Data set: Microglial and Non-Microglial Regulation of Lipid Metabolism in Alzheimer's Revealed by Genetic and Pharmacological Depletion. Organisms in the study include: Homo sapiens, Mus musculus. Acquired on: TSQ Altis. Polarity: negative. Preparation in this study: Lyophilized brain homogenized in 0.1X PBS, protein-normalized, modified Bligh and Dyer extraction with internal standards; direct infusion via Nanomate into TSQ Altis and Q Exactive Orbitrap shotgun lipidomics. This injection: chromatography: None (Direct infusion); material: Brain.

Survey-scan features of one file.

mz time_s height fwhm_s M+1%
694.7 25 8.4e4 13 -
666.9 25 8.1e4 26 -
828.0 25 7.7e4 18 -
648.5 25 5.5e4 10 -
869.2 25 5.3e4 9 -
960.9 25 5.3e4 8 -
850.5 26 1.3e5 38 -
863.0 26 1.2e5 5 -
740.2 26 1.1e5 10 -
720.3 26 1.1e5 37 -
725.3 26 9.5e4 30 -
636.3 26 7.9e4 11 -
677.9 26 7.8e4 6 -
653.7 26 7.5e4 8 -
927.4 26 7.4e4 7 -
875.6 26 7.4e4 17 -
619.8 26 7.2e4 7 -
859.6 26 7.0e4 15 -
908.5 26 6.9e4 18 -
960.5 26 6.1e4 14 -
971.5 26 6.1e4 19 -
664.3 26 5.8e4 10 -
893.3 26 5.7e4 5 -
783.5 26 9.8e4 18 -
701.9 26 9.6e4 14 -
736.3 26 9.4e4 10 -
785.2 26 8.6e4 13 -
661.2 26 7.0e4 24 -
621.5 26 6.8e4 23 -
699.2 26 6.2e4 8 -
957.2 26 6.1e4 14 -
935.4 26 6.0e4 25 -
615.1 26 5.3e4 11 -
984.2 26 5.0e4 12 -
844.2 27 1.2e5 6 -
682.3 27 9.6e4 2 -
930.5 27 8.5e4 10 -
914.3 27 8.1e4 9 -
654.3 27 7.9e4 15 -
656.2 27 7.0e4 18 -
